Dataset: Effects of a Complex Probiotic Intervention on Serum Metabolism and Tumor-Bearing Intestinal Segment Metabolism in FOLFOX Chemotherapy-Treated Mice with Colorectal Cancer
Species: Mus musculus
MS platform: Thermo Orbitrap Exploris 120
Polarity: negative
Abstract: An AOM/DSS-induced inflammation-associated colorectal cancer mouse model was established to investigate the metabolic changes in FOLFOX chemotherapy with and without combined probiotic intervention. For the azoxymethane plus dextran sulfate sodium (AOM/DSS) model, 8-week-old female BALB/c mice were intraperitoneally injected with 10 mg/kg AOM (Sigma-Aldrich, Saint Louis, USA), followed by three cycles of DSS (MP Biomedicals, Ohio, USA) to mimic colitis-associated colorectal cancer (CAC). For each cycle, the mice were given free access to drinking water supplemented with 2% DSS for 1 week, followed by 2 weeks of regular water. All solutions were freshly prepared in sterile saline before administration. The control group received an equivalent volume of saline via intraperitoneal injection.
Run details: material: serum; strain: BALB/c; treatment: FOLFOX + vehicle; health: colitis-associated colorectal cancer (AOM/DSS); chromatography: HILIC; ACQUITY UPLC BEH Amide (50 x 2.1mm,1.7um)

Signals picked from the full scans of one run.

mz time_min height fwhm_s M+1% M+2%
116.071 4.14 1.6e5 6 - -
458.802 4.14 1.3e5 4 - -
594.726 4.14 1.1e5 4 - -
227.201 4.14 8.3e4 12 - -
608.703 4.14 7.8e4 4 - -
251.866 4.14 7.6e4 4 - -
816.653 4.14 6.7e4 3 - -
151.061 4.14 6.3e4 8 - -
131.035 4.14 6.1e4 13 - -
171.910 4.14 5.9e4 12 - -
728.652 4.14 5.5e4 4 - -
90.009 4.14 4.9e4 5 - -
111.020 4.14 4.7e4 9 - -
197.884 4.14 4.6e4 4 - -
534.784 4.14 4.1e4 3 - -
75.008 4.14 3.7e4 5 - -
105.989 4.14 3.5e4 12 - -
277.036 4.14 3.1e4 6 - -
129.055 4.14 3.0e4 15 - -
304.981 4.15 6.0e5 2 - -
330.891 4.15 4.7e5 3 16 -
101.024 4.15 4.4e5 9 - -
274.103 4.15 4.2e5 4 13 -
253.913 4.15 4.2e5 3 16 -
254.910 4.15 4.0e5 3 - -
207.014 4.15 1.8e5 6 - -
238.891 4.15 1.0e5 6 - -
478.789 4.15 1.0e5 5 - -
372.071 4.15 7.8e4 4 - -
122.024 4.15 5.2e4 12 - -
283.104 4.15 4.8e4 5 - -
271.923 4.15 4.7e4 5 - -
394.053 4.15 4.0e4 3 - -
228.910 4.15 3.2e4 4 - -
125.024 4.15 3.1e4 15 - -
220.178 4.15 2.9e4 13 - -
348.915 4.17 7.0e5 3 17 9
269.942 4.17 6.8e5 3 - -
312.855 4.17 3.8e5 3 - -
270.924 4.17 3.4e5 5 - -
312.985 4.17 3.0e5 4 10 -
271.938 4.17 3.0e5 3 18 -
135.029 4.17 3.0e5 3 - -
310.854 4.17 2.5e5 3 - -
309.855 4.17 2.3e5 3 - -
347.919 4.17 2.0e5 3 - -
306.856 4.17 2.0e5 3 - -
348.902 4.17 1.9e5 2 - -
390.832 4.17 1.8e5 2 - -
177.003 4.17 1.7e5 4 - -
272.935 4.17 1.5e5 3 - -
260.872 4.17 1.5e5 7 - -
240.870 4.17 1.5e5 4 - -
115.003 4.17 1.4e5 17 - -
308.854 4.17 1.4e5 2 - -
311.855 4.17 1.4e5 3 - -
388.832 4.17 1.3e5 2 - -
392.922 4.17 1.3e5 3 - -
470.900 4.17 1.2e5 2 - -
220.939 4.17 1.2e5 5 - -
408.868 4.17 1.2e5 3 - -
234.871 4.17 1.1e5 2 - -
238.869 4.17 1.1e5 4 - -
426.893 4.17 1.0e5 2 - -
387.832 4.17 1.0e5 4 - -
237.870 4.17 9.9e4 3 - -
298.915 4.17 9.5e4 5 - -
384.833 4.17 9.4e4 3 - -
200.944 4.17 9.3e4 6 - -
276.847 4.17 9.2e4 3 - -
311.989 4.17 8.0e4 3 - -
242.872 4.17 7.2e4 2 - -
392.834 4.17 7.2e4 3 - -
426.878 4.17 7.1e4 7 - -
283.067 4.17 6.9e4 7 - -
294.992 4.17 6.9e4 3 - -
208.937 4.17 6.9e4 3 - -
390.962 4.17 6.8e4 3 - -
314.946 4.17 6.5e4 5 - -
389.832 4.17 6.4e4 2 - -
116.982 4.17 6.4e4 5 - -
386.831 4.17 6.0e4 3 - -
236.870 4.17 6.0e4 2 - -
469.903 4.17 6.0e4 2 - -
342.875 4.17 4.7e4 4 - -
181.937 4.17 4.6e4 8 - -
233.077 4.17 4.5e4 4 - -
138.970 4.17 4.5e4 5 - -
402.803 4.17 4.4e4 2 - -
313.949 4.17 3.5e4 2 - -
153.991 4.17 3.5e4 3 - -
226.996 4.17 3.4e4 2 - -
358.850 4.17 3.0e4 5 - -
133.014 4.18 2.0e6 5 4 1
287.952 4.18 1.6e6 4 - -
366.926 4.18 1.1e6 3 18 10
289.948 4.18 7.0e5 4 - -
330.996 4.18 6.9e5 4 13 7
272.882 4.18 5.4e5 3 - -
314.964 4.18 3.8e5 3 - -
290.946 4.18 3.7e5 4 - -
282.975 4.18 3.6e5 9 - -
198.953 4.18 3.1e5 5 - -
365.930 4.18 2.9e5 3 - -
329.999 4.18 1.8e5 3 - -
408.973 4.18 1.5e5 3 - -
372.970 4.18 1.3e5 3 - -
444.903 4.18 1.3e5 3 - -
291.082 4.18 1.2e5 3 - -
235.008 4.18 1.1e5 35 - -
273.882 4.18 1.1e5 3 - -
132.030 4.18 1.0e5 20 - -
192.961 4.18 9.5e4 4 - -
313.968 4.18 9.2e4 3 - -
197.957 4.18 8.6e4 5 - -
281.978 4.18 8.2e4 9 - -
333.058 4.18 7.0e4 2 - -
216.964 4.18 4.6e4 4 - -
315.964 4.18 4.3e4 2 - -
211.971 4.18 3.9e4 36 - -
407.977 4.18 3.7e4 3 - -
212.969 4.18 3.0e4 12 - -
364.950 4.18 2.9e4 6 - -
100.933 4.18 2.8e4 8 - -
88.988 4.19 1.4e6 3 2 1
262.953 4.19 2.8e5 9 - -
282.948 4.19 6.8e4 6 - -
261.001 4.19 5.9e4 7 - -
225.007 4.20 4.4e5 3 - -
111.008 4.22 5.1e5 6 6 -
85.029 4.22 4.2e5 7 4 -
173.965 4.22 1.1e5 38 - -
317.098 4.22 9.7e4 2 - -
187.024 4.22 6.4e4 7 - -
101.981 4.22 5.2e4 38 - -
243.895 4.22 3.5e4 8 - -
212.980 4.23 5.2e5 3 - -
285.072 4.23 3.6e5 3 12 -
303.082 4.24 6.0e5 3 11 -
686.786 4.24 2.9e4 4 - -
171.006 4.26 2.4e5 8 - -
236.987 4.26 2.2e5 4 - -
209.975 4.26 2.1e5 18 - -
210.991 4.26 2.0e5 2 - -
313.968 4.26 6.7e4 3 - -
395.063 4.26 6.5e4 3 - -
235.991 4.26 5.9e4 4 - -
110.970 4.26 5.8e4 10 - -
138.987 4.26 3.8e4 18 - -
327.001 4.26 3.3e4 4 - -
305.000 4.26 3.3e4 11 - -
335.042 4.26 3.2e4 4 - -
131.998 4.26 2.8e4 6 - -
133.014 4.27 2.0e6 8 - -
88.988 4.27 1.3e6 5 - -
210.972 4.27 8.7e5 17 - -
191.019 4.27 5.3e5 9 7 -
101.024 4.27 5.0e5 5 - -
351.011 4.27 4.0e5 3 - -
164.011 4.27 2.6e5 3 - -
433.014 4.27 1.8e5 3 - -
200.965 4.27 1.3e5 10 - -
426.997 4.27 1.2e5 3 - -
340.930 4.27 1.1e5 10 - -
189.040 4.27 9.6e4 3 - -
366.985 4.27 9.6e4 3 - -
166.014 4.27 9.2e4 13 - -
138.980 4.27 8.0e4 5 - -
448.979 4.27 6.6e4 3 - -
515.017 4.27 6.1e4 3 - -
462.989 4.27 5.8e4 3 - -
82.954 4.27 4.9e4 4 - -
300.048 4.27 4.5e4 6 - -
294.934 4.27 3.6e4 4 - -
209.008 4.27 3.5e4 3 - -
384.834 4.27 3.3e4 2 - -
274.989 4.27 2.9e4 11 - -
253.019 4.27 2.9e4 9 - -
595.770 4.30 8.3e4 4 57 -
229.010 4.30 4.7e4 5 - -
175.024 4.31 1.1e6 4 7 -
157.014 4.31 1.4e5 4 - -
281.240 4.35 3.1e4 4 - -
181.009 4.35 2.8e4 35 - -
616.192 4.38 1.2e5 3 56 -
88.988 4.39 5.0e5 9 - -
794.823 4.39 2.0e5 3 69 -
575.748 4.41 3.3e4 5 59 -
318.093 4.41 3.0e4 2 - -
274.975 4.41 2.9e4 30 - -
101.024 4.42 2.8e5 11 - -
673.281 4.43 4.9e4 2 - -
710.814 4.45 2.0e5 4 75 -
660.291 4.45 1.9e5 4 62 -
158.993 4.45 1.3e5 5 - -
781.317 4.51 6.5e5 4 80 -
792.307 4.51 6.3e4 3 87 -
520.542 4.51 5.4e4 4 67 -
239.039 4.53 1.1e5 39 - -
803.829 4.54 1.5e5 3 89 -
